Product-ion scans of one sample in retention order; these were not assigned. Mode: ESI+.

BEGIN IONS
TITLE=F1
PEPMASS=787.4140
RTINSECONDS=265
84.058 183
87.893 150
195.114 166
205.076 148
213.122 220
230.117 254
244.131 157
245.111 999
246.111 201
309.286 160
342.180 146
344.182 481
360.193 213
395.269 208
399.207 250
438.728 148
524.790 150
527.280 146
583.384 148
618.210 143
672.877 162
707.414 153
725.422 201
726.429 185
739.375 166
740.317 160
783.378 210
785.364 220
END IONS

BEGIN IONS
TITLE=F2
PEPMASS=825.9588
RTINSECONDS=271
84.050 104
86.097 151
230.111 124
244.130 109
245.111 117
291.106 110
326.198 115
331.153 104
344.179 999
345.181 295
346.185 118
390.180 107
395.272 121
430.237 146
496.311 142
527.286 120
583.321 166
583.333 148
588.790 107
609.344 122
615.356 144
626.349 192
681.390 125
685.263 107
707.415 157
725.416 893
726.427 554
727.421 103
END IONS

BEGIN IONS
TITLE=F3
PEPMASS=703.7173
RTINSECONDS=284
102.071 129
116.069 255
165.013 174
199.108 137
200.136 290
212.032 139
227.105 176
228.152 131
230.115 270
245.111 999
246.106 149
310.959 133
390.230 135
425.212 145
425.708 139
455.265 185
475.237 133
539.741 151
555.325 139
583.317 290
589.786 145
600.377 135
631.881 147
645.328 137
645.874 131
666.677 168
668.721 141
687.393 135
END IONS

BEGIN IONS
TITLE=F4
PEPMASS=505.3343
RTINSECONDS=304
103.060 117
107.086 137
125.996 111
129.102 224
160.031 126
166.016 152
174.101 117
202.107 117
217.131 115
227.100 141
245.141 150
256.187 150
257.190 113
260.058 111
276.991 137
279.067 180
311.185 143
318.035 117
323.125 141
324.066 130
325.212 165
357.246 139
359.250 150
373.201 143
404.173 115
413.260 143
431.149 130
505.332 999
END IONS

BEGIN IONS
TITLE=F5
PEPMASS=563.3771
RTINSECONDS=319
120.085 84
142.062 80
169.132 97
184.138 121
201.031 86
202.059 110
205.133 91
215.144 131
216.130 91
230.115 79
242.023 122
253.085 82
294.897 90
310.182 90
315.110 91
315.188 93
319.100 117
320.903 93
334.112 95
337.007 93
358.209 88
408.858 110
416.945 111
426.288 110
444.091 79
472.058 106
473.004 100
563.374 999
END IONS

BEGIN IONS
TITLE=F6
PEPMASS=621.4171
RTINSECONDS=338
136.899 84
149.014 128
167.042 94
168.979 106
231.141 111
275.950 73
299.199 75
351.673 77
357.208 73
375.882 89
391.889 79
395.095 104
451.865 99
458.217 89
462.201 113
462.868 130
463.244 89
473.059 75
493.016 85
500.953 94
512.089 75
528.791 82
531.093 104
531.212 84
551.297 77
581.033 96
585.531 92
621.416 999
END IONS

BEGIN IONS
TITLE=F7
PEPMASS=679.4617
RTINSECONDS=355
111.022 110
164.921 78
177.109 64
191.915 75
233.116 68
259.107 61
300.026 58
315.093 60
323.140 58
325.287 66
343.936 87
354.996 57
401.245 67
469.194 61
472.023 72
474.194 65
481.337 71
483.787 65
487.020 80
492.916 70
499.776 60
511.960 70
549.018 58
585.610 77
608.154 64
630.250 57
660.381 64
679.459 999
END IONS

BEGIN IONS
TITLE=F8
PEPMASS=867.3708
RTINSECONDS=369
132.107 21
158.023 21
167.996 21
269.066 26
275.974 21
302.143 21
384.877 22
400.090 23
401.125 23
415.724 26
437.196 60
449.022 31
451.853 21
453.166 999
453.234 27
453.304 21
453.336 25
454.173 309
455.171 129
456.177 41
517.981 20
530.901 23
625.124 21
779.041 23
END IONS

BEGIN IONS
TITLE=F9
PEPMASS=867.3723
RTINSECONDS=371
86.051 22
115.090 26
164.029 26
260.950 23
302.994 21
307.178 21
369.111 31
437.197 58
437.721 36
453.041 23
453.169 999
453.232 21
453.248 25
454.173 331
455.096 25
455.169 129
455.236 42
457.181 32
475.082 22
503.123 21
538.943 27
600.481 25
603.842 24
651.765 31
668.486 21
719.021 22
727.034 22
741.968 23
END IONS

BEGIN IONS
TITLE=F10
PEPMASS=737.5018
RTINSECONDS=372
91.056 76
117.091 79
132.104 76
251.150 64
278.061 90
300.008 70
314.278 66
321.939 72
327.161 79
350.150 73
353.211 90
385.244 94
401.758 86
415.983 73
437.187 216
437.450 70
438.203 106
442.295 99
453.139 87
462.137 70
501.052 70
523.011 74
548.124 73
562.863 72
584.988 82
608.138 67
735.969 73
737.500 999
END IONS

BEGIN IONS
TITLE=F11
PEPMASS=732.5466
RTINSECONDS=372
113.037 134
115.075 92
117.091 146
118.098 90
145.044 84
170.103 77
175.136 124
208.923 90
217.274 99
233.170 83
234.085 92
292.233 101
294.296 108
309.681 84
319.146 89
327.078 101
429.005 84
435.241 80
436.889 81
437.143 93
437.193 999
438.194 359
439.207 77
443.219 80
471.159 77
490.209 95
562.934 81
638.987 77
END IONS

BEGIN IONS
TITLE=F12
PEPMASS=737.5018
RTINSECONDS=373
131.003 158
132.979 129
148.059 104
168.138 113
210.048 110
291.214 113
312.957 123
317.096 123
324.237 102
326.198 104
332.080 108
353.274 100
399.017 98
418.830 90
437.196 194
439.206 140
457.193 96
465.348 110
479.102 92
528.257 98
538.929 146
547.821 94
574.477 90
587.477 129
645.213 100
700.290 104
720.333 104
737.500 999
END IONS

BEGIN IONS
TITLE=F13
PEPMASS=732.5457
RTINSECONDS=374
115.082 83
117.095 83
120.947 109
175.146 97
177.138 82
201.118 64
226.944 80
233.176 75
235.178 72
274.295 98
292.216 73
299.214 83
317.114 75
355.295 122
408.295 75
437.195 999
437.271 112
438.199 137
438.261 90
439.201 142
456.207 70
479.006 83
491.037 88
491.226 105
590.526 72
623.018 69
624.398 83
732.535 94
END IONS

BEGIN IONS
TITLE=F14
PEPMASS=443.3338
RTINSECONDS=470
118.089 78
128.952 87
168.974 63
176.068 78
177.046 94
185.035 102
186.132 75
238.970 54
253.851 61
263.984 84
278.894 90
281.987 79
294.975 66
299.131 36
307.973 70
314.976 37
319.217 45
330.940 61
333.281 69
335.152 58
343.214 55
348.092 52
360.198 34
399.228 84
400.238 60
439.161 37
440.157 48
443.335 999
END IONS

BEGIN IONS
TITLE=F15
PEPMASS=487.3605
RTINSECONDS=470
80.947 94
132.894 82
158.053 119
164.919 90
176.074 92
205.051 129
246.940 74
251.232 80
278.911 68
304.026 47
304.120 121
306.071 88
315.191 84
328.958 59
367.257 53
371.981 111
386.670 82
389.788 119
394.839 123
429.277 94
436.682 86
467.172 84
483.494 63
485.314 74
487.360 999
END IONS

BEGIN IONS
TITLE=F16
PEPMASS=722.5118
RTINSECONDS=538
107.092 153
107.968 130
164.008 132
175.136 137
223.095 116
268.943 121
325.280 125
339.088 153
366.192 137
367.286 135
368.284 135
369.288 132
383.192 123
415.251 149
421.313 149
443.358 125
473.277 118
506.183 132
533.342 123
544.371 153
552.499 307
563.503 135
585.483 195
602.403 139
662.298 144
664.474 149
685.437 999
686.440 237
END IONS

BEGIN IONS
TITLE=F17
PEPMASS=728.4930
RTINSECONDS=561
108.082 59
123.054 67
146.980 65
164.008 97
175.133 131
226.172 85
233.173 60
265.280 61
273.193 75
313.232 85
323.157 69
326.277 65
456.836 64
479.424 65
525.706 76
555.220 69
563.529 80
589.518 126
683.478 65
684.467 72
685.433 999
685.584 66
685.622 107
686.438 412
687.434 136
688.444 101
695.112 63
726.498 130
END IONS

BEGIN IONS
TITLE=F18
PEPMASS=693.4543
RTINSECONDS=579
97.106 89
100.074 64
107.999 70
133.086 68
153.101 95
157.129 64
178.899 75
184.888 78
209.076 80
211.118 77
240.235 68
285.812 99
348.252 77
435.195 67
437.209 78
467.314 76
483.356 79
505.344 183
533.391 76
550.489 89
551.505 103
576.385 62
591.062 69
594.397 76
603.836 69
687.570 80
691.464 135
693.451 999
END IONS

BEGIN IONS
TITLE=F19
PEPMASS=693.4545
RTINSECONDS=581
107.094 113
115.075 97
137.148 104
195.186 104
211.097 180
247.199 94
284.807 94
289.138 94
313.263 97
314.271 99
437.212 103
505.345 227
506.361 94
506.428 250
519.344 99
534.057 104
549.485 97
550.444 117
550.493 232
551.500 203
551.559 97
608.408 97
616.486 104
664.447 106
691.460 169
691.509 169
691.587 94
693.452 999
END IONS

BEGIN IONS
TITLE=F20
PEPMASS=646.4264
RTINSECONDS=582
73.942 82
107.051 86
117.093 91
155.112 82
176.071 96
188.138 75
189.124 82
216.137 104
221.121 78
223.096 139
234.144 159
235.128 82
251.093 84
260.131 89
261.187 104
262.144 78
280.160 136
284.146 88
299.158 91
470.870 77
474.287 88
534.296 82
535.323 84
586.402 320
604.300 78
643.487 80
644.403 96
646.424 999
END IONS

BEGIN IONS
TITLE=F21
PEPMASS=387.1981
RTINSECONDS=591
81.069 89
121.030 92
121.052 94
135.117 90
149.025 999
193.079 72
240.988 75
268.812 94
269.174 107
273.132 73
284.151 90
309.168 44
324.324 73
325.333 72
338.337 46
342.214 75
385.206 99
385.245 126
385.260 116
385.424 97
387.204 191
END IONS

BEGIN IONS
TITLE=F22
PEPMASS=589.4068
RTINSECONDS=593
136.045 104
140.070 102
148.072 115
176.069 97
184.892 102
189.012 115
190.115 134
199.131 999
200.137 150
201.106 145
246.076 143
262.955 100
284.812 113
289.951 108
303.213 113
309.331 143
310.311 102
383.102 139
403.275 126
435.284 106
459.317 102
465.237 97
489.357 119
541.356 97
586.289 117
587.204 124
587.413 102
587.550 312
END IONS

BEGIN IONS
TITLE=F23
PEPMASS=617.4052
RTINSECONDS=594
71.077 116
154.047 139
157.119 132
157.133 157
158.125 114
179.128 132
209.982 123
223.094 120
226.118 136
235.144 125
239.995 125
285.815 114
291.113 127
291.228 132
351.196 129
357.148 125
372.196 141
413.269 134
429.289 129
446.175 111
545.358 132
549.083 132
583.576 127
589.797 143
614.405 125
615.580 195
615.617 127
617.399 999
END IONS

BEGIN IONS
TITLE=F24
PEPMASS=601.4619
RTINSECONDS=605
115.071 124
162.051 143
175.033 92
197.015 98
198.990 114
243.066 173
265.987 88
278.254 159
283.963 104
284.965 116
286.807 124
319.209 126
338.300 108
363.252 90
379.007 88
432.256 120
466.991 88
467.202 94
483.205 126
515.324 120
545.390 90
550.700 98
581.368 135
599.336 102
599.405 218
599.459 173
599.735 135
601.462 999
END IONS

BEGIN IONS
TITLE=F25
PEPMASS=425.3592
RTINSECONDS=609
135.003 109
162.051 111
173.090 84
184.886 109
184.907 61
188.029 97
198.811 101
199.133 101
213.110 109
221.109 90
224.007 101
257.129 84
267.083 101
311.286 93
322.246 147
324.323 84
325.315 103
341.162 139
359.206 93
369.221 82
423.248 95
423.295 128
425.360 999
END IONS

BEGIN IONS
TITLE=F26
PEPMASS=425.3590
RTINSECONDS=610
88.087 98
157.079 79
175.033 44
184.884 55
184.980 66
185.021 84
193.164 85
194.781 96
205.190 55
236.130 57
263.122 72
297.006 71
301.211 79
324.326 65
343.129 52
363.969 91
368.385 52
381.258 68
389.112 77
401.132 87
407.203 66
420.838 47
425.360 999
END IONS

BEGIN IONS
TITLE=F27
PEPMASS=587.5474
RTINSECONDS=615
113.134 164
145.029 127
151.074 120
161.013 140
177.111 130
184.888 143
186.997 151
199.133 166
268.023 140
284.822 127
291.825 125
295.183 182
302.174 140
308.790 182
335.217 245
370.793 120
395.862 114
405.948 180
412.212 120
423.239 130
431.384 148
443.344 151
460.325 159
474.284 146
479.261 140
560.869 140
580.347 130
587.548 999
END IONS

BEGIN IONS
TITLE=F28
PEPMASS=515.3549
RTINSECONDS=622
83.087 174
101.063 179
134.090 126
164.924 138
172.972 133
175.033 128
176.074 160
184.886 145
186.137 145
190.880 123
220.962 133
243.283 160
254.250 123
256.259 266
269.245 116
275.271 133
283.257 123
327.150 119
336.814 128
337.164 121
363.188 196
412.302 123
417.209 123
433.294 123
469.314 165
470.318 123
513.413 189
515.358 999
END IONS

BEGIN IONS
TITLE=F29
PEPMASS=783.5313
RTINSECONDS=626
87.045 265
117.090 313
145.093 361
175.132 193
190.899 175
200.122 403
203.125 999
229.143 295
233.176 190
244.157 235
261.172 415
287.186 358
312.029 165
316.844 171
319.200 271
342.201 169
399.287 171
405.291 180
412.842 208
430.282 178
432.292 226
446.964 169
486.325 178
512.148 175
515.317 165
750.365 301
768.380 190
781.537 184
END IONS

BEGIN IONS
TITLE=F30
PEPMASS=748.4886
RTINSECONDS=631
113.131 121
117.092 169
164.012 138
164.925 121
167.975 123
175.131 125
176.069 125
185.987 251
203.140 142
205.197 123
227.203 121
242.287 154
280.125 145
294.301 133
301.216 154
306.007 135
313.212 135
324.830 152
338.137 162
427.235 246
446.324 130
464.240 125
490.375 133
492.243 142
605.536 147
700.999 150
746.491 130
748.493 999
END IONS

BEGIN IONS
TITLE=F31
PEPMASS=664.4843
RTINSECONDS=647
96.092 226
133.104 197
200.135 184
211.205 210
222.972 206
239.235 177
240.252 248
254.252 200
264.930 190
268.958 187
284.811 280
319.205 416
353.804 187
364.135 184
368.904 174
497.032 235
498.007 239
510.554 290
511.549 171
523.470 999
524.475 622
524.521 222
525.470 190
530.832 177
548.234 193
552.356 322
553.343 177
661.441 239
END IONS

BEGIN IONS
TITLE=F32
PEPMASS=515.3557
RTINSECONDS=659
80.947 96
107.968 132
135.003 104
155.145 149
171.097 173
176.070 104
177.057 125
200.947 132
218.921 104
244.867 130
254.145 149
256.263 207
257.260 116
278.250 116
283.267 132
290.790 118
303.167 125
304.821 142
348.812 116
371.159 96
371.245 99
382.798 142
447.263 132
471.289 106
472.299 106
474.328 99
513.415 132
515.353 999
END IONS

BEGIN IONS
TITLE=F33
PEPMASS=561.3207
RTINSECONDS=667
124.086 109
135.001 130
162.048 95
176.063 101
206.193 109
222.972 117
223.103 99
259.126 101
282.314 126
289.084 107
302.811 113
310.308 174
344.839 94
411.264 103
415.286 105
424.066 94
437.458 120
438.361 92
466.094 136
515.319 145
516.324 124
543.382 107
557.477 92
558.607 99
559.379 519
559.426 170
559.512 453
561.321 999
END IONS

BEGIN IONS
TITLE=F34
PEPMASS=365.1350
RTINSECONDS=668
56.892 876
80.948 738
88.996 707
138.088 830
146.056 599
173.108 876
183.186 999
184.171 707
189.110 400
240.975 507
305.175 615
349.324 676
363.207 630
363.336 553
END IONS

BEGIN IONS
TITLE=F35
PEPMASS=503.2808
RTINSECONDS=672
89.056 154
107.964 126
124.086 166
157.099 178
157.142 119
162.045 138
175.033 131
177.090 110
187.144 96
226.950 101
241.110 117
242.944 150
252.872 103
266.012 105
301.218 110
339.167 103
341.190 119
343.220 129
400.237 101
411.264 101
418.028 140
457.283 292
459.284 103
480.961 103
501.262 110
501.303 117
501.354 185
503.279 999
END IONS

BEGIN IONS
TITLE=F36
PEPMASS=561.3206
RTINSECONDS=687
158.965 120
162.046 161
175.029 227
190.015 105
218.915 99
226.945 126
257.128 126
257.217 124
269.821 111
281.308 105
289.157 133
298.016 135
300.895 135
301.206 126
309.319 109
310.316 111
320.042 129
331.958 107
352.954 161
423.098 111
429.958 105
457.322 109
515.313 337
517.319 260
551.775 131
559.377 538
559.512 330
561.318 999
END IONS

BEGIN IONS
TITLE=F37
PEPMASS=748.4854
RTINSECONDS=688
47.075 187
118.087 158
127.118 144
140.067 132
148.953 155
164.003 141
175.038 161
227.954 193
242.845 147
242.929 147
274.884 181
359.134 150
378.298 222
382.295 138
396.254 167
406.317 158
415.225 158
434.511 144
458.281 135
467.201 193
470.270 207
522.987 190
593.456 176
635.814 176
636.160 138
670.398 155
705.454 138
748.479 999
END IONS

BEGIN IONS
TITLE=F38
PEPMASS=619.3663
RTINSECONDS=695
107.970 124
149.133 107
158.967 200
163.000 114
176.063 132
184.886 95
190.011 111
214.034 126
216.923 140
222.917 87
227.955 89
243.947 95
255.062 132
284.818 78
308.064 109
310.028 118
322.875 116
341.879 83
353.865 89
452.260 105
455.215 95
484.973 83
573.356 101
593.187 89
616.442 118
617.377 95
617.419 142
619.364 999
END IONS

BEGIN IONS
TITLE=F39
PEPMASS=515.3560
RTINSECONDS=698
102.093 148
107.008 164
133.082 200
143.031 148
172.142 107
175.953 146
176.064 211
191.037 114
208.989 125
226.953 146
256.264 138
257.274 143
283.257 125
291.795 140
304.811 130
312.036 156
339.175 148
381.019 114
383.020 156
419.120 107
445.235 138
457.372 156
469.327 107
472.278 112
499.363 104
513.288 140
513.408 174
515.352 999
END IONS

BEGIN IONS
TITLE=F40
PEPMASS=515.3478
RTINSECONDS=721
67.945 147
85.064 142
88.073 150
141.145 145
158.963 226
162.046 166
174.932 166
176.068 250
177.044 118
184.884 139
228.255 139
232.995 134
256.255 147
257.269 163
274.270 139
276.176 166
283.278 168
296.193 166
323.126 200
371.164 139
412.274 171
413.235 124
447.057 155
465.781 126
472.377 121
479.359 160
494.806 171
515.347 999
END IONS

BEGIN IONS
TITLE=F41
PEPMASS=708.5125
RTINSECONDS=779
96.926 80
137.123 101
200.947 80
216.921 126
226.958 95
344.217 95
369.165 83
439.201 163
440.212 94
495.266 817
496.272 307
497.280 113
551.330 876
552.333 450
552.425 95
553.346 201
563.500 112
564.501 111
575.441 93
576.315 89
607.395 999
608.393 663
609.396 199
663.453 873
664.458 562
665.463 181
669.452 93
708.511 188
END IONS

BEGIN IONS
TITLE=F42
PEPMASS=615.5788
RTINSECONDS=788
87.045 137
107.968 214
121.100 105
158.959 137
158.992 146
175.033 144
175.950 109
176.062 152
208.893 118
208.958 105
216.924 178
243.944 116
263.980 116
294.054 133
295.970 105
323.214 111
342.875 109
456.887 107
457.274 129
480.256 107
504.297 129
505.369 109
518.303 120
568.343 109
610.955 107
611.889 116
613.334 277
615.575 999
END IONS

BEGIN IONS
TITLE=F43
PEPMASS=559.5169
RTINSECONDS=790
80.947 126
90.977 186
158.963 236
172.035 115
184.886 199
185.885 92
190.038 90
216.920 129
226.950 227
226.980 87
252.892 83
271.894 87
289.903 103
290.269 116
310.116 92
311.296 89
320.839 87
348.000 89
352.791 90
355.153 87
357.137 94
424.022 94
427.270 78
461.202 83
502.883 115
515.320 100
557.415 89
559.516 999
END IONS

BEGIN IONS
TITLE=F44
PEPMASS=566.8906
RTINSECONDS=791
90.976 249
106.954 169
111.047 133
123.998 126
158.966 880
158.989 180
185.157 114
200.950 107
216.920 93
217.099 121
226.953 999
227.217 112
242.283 152
282.295 169
283.331 135
294.894 107
294.938 121
298.345 112
310.242 173
310.310 145
315.905 126
323.125 104
330.912 97
346.781 138
362.924 95
365.781 123
531.370 97
565.310 142
END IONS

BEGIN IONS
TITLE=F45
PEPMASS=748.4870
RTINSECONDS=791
84.078 110
88.115 130
158.965 110
164.008 120
167.979 252
178.825 108
195.000 126
216.923 153
225.032 108
226.950 387
242.928 159
252.880 114
291.232 116
336.825 116
336.920 279
337.848 150
352.954 126
384.859 112
427.225 226
427.842 106
430.911 110
449.204 116
473.904 118
480.958 126
492.252 150
607.386 175
746.514 108
748.481 999
END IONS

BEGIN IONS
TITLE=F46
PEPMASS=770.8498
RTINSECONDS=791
90.978 94
110.072 266
158.964 212
165.011 79
226.952 999
227.948 143
243.942 82
285.839 98
287.799 97
304.037 81
309.008 82
362.927 302
370.947 82
371.238 85
378.930 95
379.906 79
430.911 303
442.898 79
457.309 81
472.907 88
475.823 75
498.897 114
574.846 74
599.810 92
626.886 82
708.426 92
738.956 81
768.492 74
END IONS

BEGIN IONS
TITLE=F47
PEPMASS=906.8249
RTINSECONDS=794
124.093 121
158.979 139
174.949 158
176.066 147
198.248 165
226.951 999
242.280 180
242.927 119
294.934 132
327.309 124
336.030 121
360.817 132
362.923 353
430.912 641
432.906 232
437.875 139
447.180 119
464.238 132
498.830 130
498.898 193
566.899 197
567.893 156
584.980 117
634.908 165
706.064 130
721.487 137
748.476 175
833.081 113
END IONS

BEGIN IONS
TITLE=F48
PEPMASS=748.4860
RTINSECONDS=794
177.022 159
186.023 162
216.028 145
216.919 175
218.924 170
224.996 154
226.953 337
271.013 145
277.220 140
336.925 202
336.986 164
342.878 145
362.931 170
365.085 143
371.150 172
388.859 186
404.926 140
406.939 159
412.864 156
414.776 170
420.880 145
427.215 366
430.819 137
449.195 143
522.875 140
532.846 140
589.524 191
748.490 999
END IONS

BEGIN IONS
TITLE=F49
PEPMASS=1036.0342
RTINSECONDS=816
115.037 795
212.156 151
240.038 163
260.966 154
292.964 166
344.965 184
423.002 136
442.892 116
447.006 237
578.252 136
687.200 199
704.753 157
821.033 127
831.502 243
837.612 116
842.290 130
846.860 222
856.229 252
883.644 166
884.720 199
890.180 136
900.703 166
905.913 172
916.553 125
943.995 999
944.147 130
944.994 356
1020.672 130
END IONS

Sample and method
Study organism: Homo sapiens
MS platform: maXis
Preparation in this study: Isolates grown on Todd Hewitt agar plates, extracted and analyzed by LC-MS on a maXis qTOF.
Medium: Todd Hewitt agar
Material: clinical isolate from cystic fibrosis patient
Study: CF Strains Todd Hewitt Agar
Accession: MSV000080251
